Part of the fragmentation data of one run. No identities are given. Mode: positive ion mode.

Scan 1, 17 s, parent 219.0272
85.0276 = 0.81
132.9893 = 0.14
144.1014 = 1.00
145.1058 = 0.20
156.1061 = 0.11
159.0647 = 0.50
173.0409 = 0.12
174.9743 = 0.12
184.9792 = 0.13
219.0287 = 0.17

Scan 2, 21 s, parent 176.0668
112.0755 = 0.12
118.9997 = 0.07
121.8555 = 0.08
137.0112 = 0.07
157.0157 = 0.19
159.0797 = 0.13
160.0759 = 1.00
161.0793 = 0.15
164.0418 = 0.11
176.0653 = 0.36

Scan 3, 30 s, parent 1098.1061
160.0225 = 0.02
160.0759 = 1.00
161.0789 = 0.08
177.1036 = 1.00
178.1058 = 0.19
789.9948 = 0.02
922.0115 = 0.04
1005.9760 = 0.02

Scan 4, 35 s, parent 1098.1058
160.0762 = 1.00
161.0808 = 0.18
177.0750 = 0.03
177.1027 = 0.97
178.0793 = 0.02
178.1078 = 0.11
922.0214 = 0.04

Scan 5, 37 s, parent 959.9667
115.0370 = 0.10
177.1018 = 0.09
291.0775 = 0.11
524.2074 = 0.10
598.8171 = 0.09
702.9029 = 0.10
731.6589 = 0.11
860.9197 = 0.12
922.0210 = 0.12
959.9749 = 1.00

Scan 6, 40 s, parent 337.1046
141.1715 = 0.10
163.0311 = 0.11
220.0119 = 0.13
240.9950 = 0.11
292.9362 = 0.11
295.1352 = 0.10
321.0494 = 0.10
331.8868 = 0.11
335.0614 = 0.14
337.1056 = 1.00

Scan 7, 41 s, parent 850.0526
397.3752 = 0.06
472.9287 = 0.06
595.0346 = 0.06
675.9785 = 0.10
713.8704 = 0.06
807.8316 = 0.09
807.9030 = 0.08
808.0059 = 1.00
808.9955 = 0.22
850.0525 = 0.49

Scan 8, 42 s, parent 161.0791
97.9706 = 0.53
107.0497 = 0.17
115.0545 = 0.29
117.0573 = 0.29
131.9701 = 0.22
132.0828 = 0.60
132.9839 = 0.15
133.0804 = 0.18
141.9585 = 0.22
161.0795 = 1.00

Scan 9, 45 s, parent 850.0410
229.9629 = 0.07
267.0137 = 0.07
488.7417 = 0.08
622.9724 = 0.10
675.9773 = 0.08
693.9818 = 0.10
808.0007 = 1.00
808.9985 = 0.19
847.2025 = 0.08
850.0388 = 0.59

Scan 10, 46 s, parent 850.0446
320.9098 = 0.10
350.9704 = 0.12
409.9393 = 0.10
523.9384 = 0.13
587.0313 = 0.14
675.9625 = 0.20
800.5216 = 0.10
808.0052 = 1.00
808.9977 = 0.28
850.0531 = 0.51

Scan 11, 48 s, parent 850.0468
175.9886 = 0.12
221.9519 = 0.10
430.8643 = 0.11
676.0034 = 0.10
693.9792 = 0.14
700.2178 = 0.11
807.9034 = 0.14
808.0020 = 1.00
809.0012 = 0.24
850.0447 = 0.60

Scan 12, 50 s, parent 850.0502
245.9369 = 0.11
359.9512 = 0.06
543.9545 = 0.09
547.3181 = 0.06
647.6192 = 0.07
807.5947 = 0.07
807.8431 = 0.09
808.0006 = 1.00
809.0011 = 0.18
850.0561 = 0.25

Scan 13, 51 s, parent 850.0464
234.9606 = 0.11
489.9800 = 0.10
542.8104 = 0.11
543.9788 = 0.12
563.9692 = 0.13
655.9872 = 0.13
808.0027 = 1.00
808.9748 = 0.19
809.0220 = 0.20
850.0441 = 0.24

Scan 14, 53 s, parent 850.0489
233.9799 = 0.08
242.8117 = 0.12
402.8800 = 0.09
449.9493 = 0.09
566.9954 = 0.10
638.2371 = 0.17
675.9880 = 0.12
807.9944 = 1.00
809.0261 = 0.22
850.0426 = 0.53

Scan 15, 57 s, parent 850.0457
321.9156 = 0.07
360.9519 = 0.10
543.9677 = 0.21
565.1671 = 0.08
666.3508 = 0.09
770.9990 = 0.08
808.0008 = 1.00
808.0670 = 0.09
808.9894 = 0.20
850.0448 = 0.39

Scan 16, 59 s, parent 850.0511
299.9164 = 0.12
398.9706 = 0.10
451.9674 = 0.10
508.3840 = 0.13
577.7784 = 0.11
663.5433 = 0.12
711.7001 = 0.12
808.0081 = 1.00
809.0023 = 0.27
850.0438 = 0.49

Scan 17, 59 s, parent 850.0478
175.9929 = 0.08
327.9319 = 0.06
441.3121 = 0.06
484.3275 = 0.07
507.9420 = 0.06
675.9895 = 0.12
774.7864 = 0.08
807.9997 = 1.00
809.0054 = 0.10
850.0416 = 0.43

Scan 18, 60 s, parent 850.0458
246.9332 = 0.13
299.9191 = 0.09
465.2389 = 0.10
545.9815 = 0.08
635.9748 = 0.11
675.9787 = 0.11
807.9992 = 1.00
808.1480 = 0.09
809.0220 = 0.22
850.0457 = 0.31

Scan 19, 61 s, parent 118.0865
89.0588 = 0.04
118.0865 = 1.00

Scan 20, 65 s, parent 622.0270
186.9643 = 0.05
247.9389 = 0.05
274.9397 = 0.05
338.9895 = 0.05
373.9665 = 0.05
377.8973 = 0.04
476.0065 = 0.05
477.9799 = 0.06
540.0135 = 0.18
622.0293 = 1.00

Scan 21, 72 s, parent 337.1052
156.9796 = 0.16
184.8807 = 0.09
234.9423 = 0.13
242.9733 = 0.10
266.9115 = 0.09
307.8462 = 0.12
328.9101 = 0.11
335.0832 = 0.09
335.1693 = 0.15
337.1032 = 1.00

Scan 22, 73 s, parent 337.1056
158.9272 = 0.10
190.0191 = 0.14
193.9891 = 0.09
196.9892 = 0.16
247.9048 = 0.11
266.9616 = 0.10
306.8681 = 0.10
306.9543 = 0.13
335.1597 = 0.12
337.1064 = 1.00

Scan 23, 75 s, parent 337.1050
99.0787 = 0.11
153.9586 = 0.10
165.0024 = 0.10
188.9198 = 0.13
218.0734 = 0.15
222.9884 = 0.13
244.9103 = 0.12
265.9041 = 0.09
313.0775 = 0.11
337.1063 = 1.00

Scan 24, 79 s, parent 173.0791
84.9595 = 0.27
102.9700 = 0.20
125.9825 = 0.20
143.9977 = 0.28
149.9407 = 0.16
150.0165 = 0.15
150.9943 = 0.16
162.0041 = 0.19
164.9791 = 0.12
173.0794 = 1.00

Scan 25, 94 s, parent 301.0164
158.0686 = 0.11
185.0820 = 0.15
186.0878 = 0.47
214.0330 = 0.12
221.0590 = 1.00
222.0570 = 0.12
223.0635 = 0.16
227.0964 = 0.10
294.0071 = 0.10
301.0163 = 0.21

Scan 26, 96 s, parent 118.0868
97.0113 = 0.05
118.0863 = 1.00

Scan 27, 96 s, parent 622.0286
131.1262 = 0.07
146.0578 = 0.08
188.0652 = 0.11
190.9835 = 0.08
194.0975 = 0.08
206.1150 = 0.08
475.9962 = 0.21
539.9862 = 0.10
558.0200 = 0.10
622.0293 = 1.00

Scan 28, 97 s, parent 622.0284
188.0692 = 0.28
205.0985 = 0.21
227.9655 = 0.05
311.9467 = 0.08
333.9581 = 0.05
393.9673 = 0.07
393.9972 = 0.06
418.9717 = 0.06
576.4171 = 0.06
622.0293 = 1.00

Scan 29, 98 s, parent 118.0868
99.0830 = 0.03
118.0862 = 1.00

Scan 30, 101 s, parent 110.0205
77.9981 = 0.25
87.0046 = 1.00
90.9069 = 0.09
90.9507 = 0.08
95.0134 = 0.14
96.0115 = 0.73
98.0056 = 0.10
99.0154 = 0.36
107.0270 = 0.06
110.0196 = 0.26

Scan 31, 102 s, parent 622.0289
189.0907 = 0.07
244.9694 = 0.07
248.9182 = 0.07
257.9787 = 0.08
269.9405 = 0.09
329.9559 = 0.07
455.9915 = 0.07
540.0040 = 0.17
550.4854 = 0.07
622.0317 = 1.00

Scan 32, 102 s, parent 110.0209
78.0000 = 0.16
86.0074 = 0.11
87.0049 = 0.89
96.0099 = 1.00
98.0158 = 0.12
99.0127 = 0.23
108.0177 = 0.10

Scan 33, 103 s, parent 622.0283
204.9769 = 0.06
243.9490 = 0.05
267.9430 = 0.05
331.9670 = 0.06
418.1405 = 0.06
455.9886 = 0.06
539.9634 = 0.05
540.0080 = 0.07
545.9698 = 0.05
622.0319 = 1.00

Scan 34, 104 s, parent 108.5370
86.0056 = 0.28
87.0040 = 1.00
96.0129 = 0.20
97.0103 = 0.18
105.0166 = 0.19

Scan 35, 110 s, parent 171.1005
76.0387 = 0.10
101.0614 = 0.09
130.9595 = 0.08
143.9942 = 0.09
147.9911 = 0.24
149.9358 = 0.08
150.0164 = 0.28
162.0094 = 0.10
165.0091 = 0.18
171.0970 = 1.00

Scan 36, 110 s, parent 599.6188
86.0962 = 0.30
120.0798 = 0.19
171.0765 = 0.27
189.0929 = 0.13
203.0993 = 0.16
217.0873 = 0.39
231.0965 = 0.19
445.2462 = 0.22
593.6341 = 0.22
599.6204 = 1.00

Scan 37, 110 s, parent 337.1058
89.0628 = 0.57
132.0521 = 1.00
185.9860 = 0.70
188.0389 = 0.74
188.0680 = 0.54
189.0760 = 0.91
204.8832 = 0.61
225.8929 = 0.70
272.9350 = 0.72
313.2138 = 0.54

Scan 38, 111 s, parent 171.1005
78.9987 = 0.16
102.9709 = 0.12
132.0019 = 0.16
143.9722 = 0.16
145.0557 = 0.18
148.0165 = 0.24
150.0137 = 0.34
154.9676 = 0.16
165.0028 = 0.13
171.1022 = 1.00

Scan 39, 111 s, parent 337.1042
120.0840 = 0.17
130.0612 = 0.13
164.0720 = 0.31
205.0394 = 0.14
206.0409 = 0.20
225.9983 = 0.15
249.1098 = 0.17
276.9653 = 0.15
319.9905 = 0.19
337.1057 = 1.00

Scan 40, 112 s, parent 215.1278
90.9051 = 0.80
143.1060 = 0.45
149.9403 = 0.73
167.9569 = 0.84
172.9557 = 1.00
186.0923 = 0.77
192.1101 = 0.52
192.9607 = 0.89
205.0028 = 0.52
210.9915 = 0.64

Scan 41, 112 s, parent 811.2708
205.0820 = 0.55
580.1937 = 0.21
629.2751 = 0.19
695.2224 = 0.23
718.3239 = 0.73
719.3347 = 0.29
762.8033 = 0.18
771.2887 = 1.00
771.7940 = 0.81
772.3007 = 0.39

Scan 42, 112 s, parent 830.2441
582.2032 = 0.09
582.7112 = 0.08
781.2498 = 0.12
782.3000 = 0.11
790.2670 = 1.00
790.7668 = 0.56
791.2723 = 0.25
791.5812 = 0.08
792.2454 = 0.11
793.2783 = 0.13

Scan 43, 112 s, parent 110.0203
78.0015 = 0.09
82.9983 = 0.09
87.0047 = 1.00
96.0093 = 0.56
99.0168 = 0.33
105.0154 = 0.09

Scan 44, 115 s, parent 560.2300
84.0464 = 0.05
144.0642 = 0.09
175.1108 = 0.10
199.0711 = 0.06
217.0844 = 0.09
427.1708 = 0.06
473.5150 = 0.07
509.7039 = 0.12
551.5991 = 0.07
560.2341 = 1.00

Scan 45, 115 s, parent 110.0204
77.9967 = 0.15
87.0057 = 1.00
91.9369 = 0.08
95.0104 = 0.11
96.0079 = 0.23
99.0117 = 0.21
106.0168 = 0.14

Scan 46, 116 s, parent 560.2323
84.0441 = 0.06
102.0626 = 0.06
129.1029 = 0.12
144.0639 = 0.10
189.0869 = 0.10
217.0796 = 0.08
310.1049 = 0.07
328.1159 = 0.06
554.8981 = 0.07
560.2342 = 1.00

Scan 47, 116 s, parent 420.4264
84.0833 = 0.38
129.1027 = 0.40
144.0680 = 0.32
171.0743 = 0.38
175.1064 = 0.24
187.0722 = 0.25
217.0832 = 0.26
235.9055 = 0.29
257.0424 = 0.25
420.4284 = 1.00

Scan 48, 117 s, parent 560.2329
217.0860 = 0.14
229.0865 = 0.10
246.9454 = 0.10
269.9657 = 0.09
328.6594 = 0.09
360.8819 = 0.10
451.1775 = 0.11
549.9144 = 0.10
554.2306 = 0.10
560.2378 = 1.00

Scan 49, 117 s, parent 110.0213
78.0004 = 0.07
84.9652 = 0.12
87.0046 = 1.00
96.0102 = 0.21
98.0181 = 0.16
99.0182 = 0.15
100.0158 = 0.09
102.9957 = 0.12
105.0165 = 0.08

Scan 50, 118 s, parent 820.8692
171.0721 = 0.08
189.0849 = 0.04
193.9682 = 0.05
217.0838 = 0.11
218.0869 = 0.06
232.1265 = 0.04
289.1508 = 0.05
329.1280 = 0.04
505.2051 = 0.05
820.8715 = 1.00

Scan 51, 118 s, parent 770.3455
120.0796 = 0.32
175.1058 = 0.33
270.1566 = 0.29
274.1044 = 0.32
514.2272 = 0.50
552.7448 = 0.35
713.3226 = 0.26
740.7534 = 0.33
761.3489 = 0.30
770.3511 = 1.00

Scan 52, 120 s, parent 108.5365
77.9991 = 0.15
86.0060 = 0.22
87.0044 = 1.00
96.0096 = 0.36
98.0155 = 0.09

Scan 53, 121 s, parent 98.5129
77.9981 = 0.21
87.0058 = 0.97
96.0101 = 1.00

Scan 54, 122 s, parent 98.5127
77.9996 = 0.39
87.0050 = 0.75
87.0796 = 0.13
96.0109 = 1.00
97.0100 = 0.18

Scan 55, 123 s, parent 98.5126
86.9807 = 0.12
87.0043 = 1.00
90.9477 = 0.07
95.0121 = 0.12
96.0111 = 0.12
97.0016 = 0.08

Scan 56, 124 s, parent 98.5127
78.0031 = 0.30
80.0495 = 0.18
96.0085 = 1.00
96.0980 = 0.07

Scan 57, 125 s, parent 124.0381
113.9641 = 0.09
120.9791 = 0.06
124.0412 = 1.00

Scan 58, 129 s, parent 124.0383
84.9582 = 0.06
124.0398 = 1.00

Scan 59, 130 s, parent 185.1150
97.9675 = 0.09
115.9457 = 0.10
123.0446 = 0.14
131.0503 = 0.59
131.9686 = 0.10
162.0040 = 0.14
163.1166 = 0.20
179.9802 = 0.14
181.1278 = 0.19
185.1155 = 1.00

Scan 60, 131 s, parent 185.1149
89.9821 = 0.06
117.9782 = 0.08
121.0741 = 0.05
131.0487 = 0.06
141.9641 = 0.06
143.9571 = 0.06
162.0472 = 0.05
163.1145 = 0.19
163.9449 = 0.09
185.1148 = 1.00

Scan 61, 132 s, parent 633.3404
89.0600 = 0.22
133.0872 = 0.15
137.0631 = 0.09
221.1415 = 0.12
492.2921 = 0.09
622.3436 = 0.25
630.3349 = 0.43
630.8220 = 0.21
630.8694 = 0.12
633.3411 = 1.00

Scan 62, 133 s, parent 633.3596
89.0598 = 0.63
111.0471 = 0.76
113.0588 = 0.89
133.0863 = 0.90
589.3438 = 0.60
622.3544 = 0.89
622.8483 = 0.71
630.3300 = 1.00
630.8357 = 1.00
631.3425 = 0.72

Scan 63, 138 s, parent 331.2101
102.9688 = 0.05
145.8754 = 0.05
177.1628 = 0.05
183.0677 = 0.05
201.0728 = 0.05
241.0730 = 0.05
278.9666 = 0.05
283.2674 = 0.06
329.1988 = 0.28
331.2101 = 1.00

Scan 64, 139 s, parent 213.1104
132.9618 = 0.09
149.9411 = 0.12
163.1474 = 0.10
183.0357 = 0.10
189.0612 = 0.08
195.0118 = 0.11
195.1380 = 0.07
200.0956 = 0.08
200.8605 = 0.09
213.1067 = 1.00

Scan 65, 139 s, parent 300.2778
140.1438 = 0.20
207.9680 = 0.12
209.1446 = 0.14
219.0880 = 0.11
235.1685 = 0.13
264.2352 = 0.18
279.0341 = 0.18
280.0023 = 0.10
297.9984 = 0.13
300.2814 = 1.00

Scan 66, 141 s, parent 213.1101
84.9636 = 0.08
95.0850 = 0.07
131.9326 = 0.13
143.9965 = 0.28
153.1257 = 0.09
162.0034 = 0.09
167.0536 = 0.08
179.0079 = 0.09
206.9746 = 0.07
213.1106 = 1.00

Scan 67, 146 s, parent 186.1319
80.9929 = 0.14
105.9387 = 0.20
114.9607 = 0.14
125.0225 = 0.15
127.0406 = 0.15
145.1058 = 0.18
163.1148 = 1.00
181.1279 = 0.52
181.9577 = 0.17
186.1325 = 0.47

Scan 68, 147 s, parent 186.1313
136.9512 = 0.10
145.1051 = 0.18
149.1380 = 0.11
151.9340 = 0.10
163.0025 = 0.16
163.1161 = 1.00
164.1128 = 0.12
174.9855 = 0.09
181.1237 = 0.22
186.1282 = 0.50

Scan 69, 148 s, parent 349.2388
107.0843 = 0.82
128.9876 = 0.59
137.1000 = 0.84
139.1030 = 0.80
159.1159 = 0.93
177.1286 = 0.91
263.9980 = 0.73
269.1912 = 1.00
271.2093 = 0.59
313.2236 = 0.68

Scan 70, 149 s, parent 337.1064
133.0680 = 0.14
146.9752 = 0.11
189.0740 = 0.11
190.8604 = 0.13
214.8298 = 0.14
235.0015 = 0.13
261.9600 = 0.13
298.2586 = 0.14
332.8689 = 0.11
337.1059 = 1.00

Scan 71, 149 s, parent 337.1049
107.0864 = 0.07
168.9919 = 0.07
186.8789 = 0.12
201.1179 = 0.10
203.0058 = 0.08
207.0485 = 0.08
256.9184 = 0.07
314.9384 = 0.07
314.9612 = 0.10
337.1048 = 1.00

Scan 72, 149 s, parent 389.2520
189.0139 = 0.05
196.0111 = 0.05
211.0595 = 0.05
213.0312 = 0.05
258.0442 = 0.06
278.9447 = 0.05
284.9457 = 0.07
387.1857 = 0.06
387.2346 = 0.33
389.2536 = 1.00

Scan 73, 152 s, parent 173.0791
101.0241 = 0.08
130.0321 = 0.11
131.9301 = 0.25
132.0030 = 0.23
143.9735 = 0.10
149.9416 = 0.29
150.0130 = 0.45
151.9261 = 0.09
157.0824 = 0.11
173.0785 = 1.00

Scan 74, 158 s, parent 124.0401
96.0456 = 0.04
124.0406 = 1.00

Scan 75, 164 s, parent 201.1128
99.0436 = 0.27
117.9363 = 0.09
127.0401 = 1.00
128.0456 = 0.06
145.0510 = 0.06
158.9654 = 0.06
183.0705 = 0.05
183.1010 = 0.44
184.1120 = 0.05
201.1164 = 0.10

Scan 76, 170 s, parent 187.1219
98.9766 = 0.10
127.0949 = 0.08
129.0417 = 0.10
158.0546 = 0.08
163.1114 = 0.16
165.0761 = 0.11
172.8664 = 0.08
176.0240 = 0.07
185.0298 = 0.08
187.1219 = 1.00

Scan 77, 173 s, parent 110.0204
77.9997 = 0.35
87.0038 = 1.00
88.0204 = 0.26
96.0106 = 0.80
99.0184 = 0.53
99.1008 = 0.28
106.0148 = 0.24

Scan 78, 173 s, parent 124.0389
112.9622 = 0.07
124.0395 = 1.00

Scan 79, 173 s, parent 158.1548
133.9732 = 0.10
158.1549 = 1.00

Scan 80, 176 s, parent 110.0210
77.9990 = 0.12
86.0077 = 0.06
87.0042 = 1.00
88.0057 = 0.10
88.0244 = 0.12
96.0095 = 0.80
98.0132 = 0.11
99.0142 = 0.22
105.0162 = 0.10
110.0198 = 0.14

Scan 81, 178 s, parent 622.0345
291.9368 = 0.08
389.1730 = 0.07
391.9798 = 0.08
409.8384 = 0.07
455.1530 = 0.08
475.9986 = 0.07
539.9962 = 0.08
616.8704 = 0.07
619.7800 = 0.07
622.0284 = 1.00

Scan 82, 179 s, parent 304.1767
88.0550 = 0.13
113.0594 = 1.00
129.0196 = 0.11
136.1173 = 0.10
139.0029 = 0.20
245.9167 = 0.10
256.9893 = 0.11
285.1860 = 0.11
287.1576 = 0.18
289.0143 = 0.11

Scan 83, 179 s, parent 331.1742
113.0595 = 1.00
114.0621 = 0.14
125.0622 = 0.07
131.0075 = 0.09
258.1196 = 0.09
282.0466 = 0.07
285.0361 = 0.07
292.9896 = 0.07
306.0826 = 0.09
329.2000 = 0.07

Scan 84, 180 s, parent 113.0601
90.9467 = 0.10
93.0191 = 0.08
98.0065 = 0.11
113.0621 = 1.00

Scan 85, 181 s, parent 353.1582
99.9883 = 0.06
167.0005 = 0.06
209.1290 = 0.09
242.9752 = 0.07
277.1667 = 0.07
277.8546 = 0.06
298.8137 = 0.08
310.1527 = 0.11
335.2220 = 0.06
353.1551 = 1.00

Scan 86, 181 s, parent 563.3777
274.9899 = 0.04
309.0537 = 0.05
356.1589 = 0.06
440.9101 = 0.04
451.0604 = 0.04
480.3293 = 0.05
500.2082 = 0.05
520.4391 = 0.05
561.3484 = 0.05
563.3776 = 1.00

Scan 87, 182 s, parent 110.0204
87.0067 = 1.00
96.0084 = 0.58
97.9911 = 0.24
99.0139 = 0.87
110.0209 = 0.17

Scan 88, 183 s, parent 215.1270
105.0566 = 1.00
123.0576 = 0.11
133.9308 = 0.14
149.9146 = 0.10
151.9364 = 0.10
152.8970 = 0.17
176.9607 = 0.11
187.9864 = 0.10
198.9455 = 0.11
211.1281 = 0.13

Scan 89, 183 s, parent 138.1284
79.0176 = 0.06
82.0659 = 0.15
93.0607 = 0.10
96.0819 = 0.10
110.0975 = 0.10
114.0349 = 0.09
121.1012 = 0.12
123.0805 = 0.08
132.0393 = 0.14
138.1298 = 1.00

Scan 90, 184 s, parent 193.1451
83.0727 = 1.00
121.1034 = 0.12
135.0342 = 0.08
137.0590 = 0.07
138.1267 = 0.09
138.9987 = 0.09
160.0433 = 0.09
174.0489 = 0.09
181.0946 = 0.07
182.9822 = 0.07

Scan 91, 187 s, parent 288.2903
206.0364 = 0.05
209.7811 = 0.07
254.2272 = 0.06
265.0284 = 0.06
268.9596 = 0.07
270.2667 = 0.07
280.9271 = 0.05
285.0400 = 0.08
286.3059 = 0.10
288.2926 = 1.00

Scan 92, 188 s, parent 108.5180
87.0036 = 0.50
95.0141 = 0.10
97.5144 = 0.11
98.2676 = 0.04
98.4021 = 0.11
98.5112 = 1.00
98.9028 = 0.09

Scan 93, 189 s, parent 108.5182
87.0060 = 1.00
96.0136 = 0.45
102.9401 = 0.36

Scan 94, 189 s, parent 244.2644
170.9738 = 0.07
172.0555 = 0.06
176.9827 = 0.05
190.9637 = 0.07
216.9991 = 0.05
225.2250 = 0.07
229.0985 = 0.10
235.0875 = 0.04
242.2802 = 0.05
244.2659 = 1.00

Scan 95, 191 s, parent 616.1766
437.1956 = 0.07
483.1289 = 0.06
497.1448 = 0.11
498.1153 = 0.06
498.1499 = 0.24
499.1565 = 0.14
557.1675 = 0.51
558.1635 = 0.17
614.1845 = 0.06
616.1776 = 1.00

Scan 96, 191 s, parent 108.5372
87.0047 = 1.00
98.9984 = 0.24
105.0161 = 0.25
105.0333 = 0.36

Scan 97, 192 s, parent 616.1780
483.1490 = 0.03
484.1251 = 0.03
497.1469 = 0.06
498.1525 = 0.37
499.1535 = 0.12
555.1649 = 0.05
557.1650 = 0.38
558.1644 = 0.19
614.1862 = 0.09
616.1796 = 1.00

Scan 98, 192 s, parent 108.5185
86.0088 = 0.15
87.0028 = 0.11
97.5151 = 0.14
98.5126 = 1.00
106.5389 = 0.12
106.6867 = 0.08

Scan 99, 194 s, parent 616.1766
470.1256 = 0.02
496.1521 = 0.03
497.1414 = 0.03
498.1494 = 0.20
499.1511 = 0.09
557.1637 = 0.35
558.1631 = 0.19
559.1639 = 0.02
614.1685 = 0.07
616.1784 = 1.00

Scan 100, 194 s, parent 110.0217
74.9302 = 0.20
87.0029 = 1.00
95.9783 = 0.26
96.0065 = 0.19
97.0106 = 0.45
98.0074 = 0.27
99.9499 = 0.33
105.0136 = 0.22

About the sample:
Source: Mus musculus
Acquired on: Bruker impact HD (Q-TOF)
Preparation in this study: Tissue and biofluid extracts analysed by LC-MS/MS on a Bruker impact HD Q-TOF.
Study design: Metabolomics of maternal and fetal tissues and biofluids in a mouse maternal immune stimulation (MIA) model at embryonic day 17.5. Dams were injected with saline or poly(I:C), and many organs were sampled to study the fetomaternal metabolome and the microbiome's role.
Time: embryonic day 17.5
Treatment: saline (vehicle control)
Material: serum
Dataset: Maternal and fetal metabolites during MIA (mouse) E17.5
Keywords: Microbiome, pregnancy, fetomaternal
Accession: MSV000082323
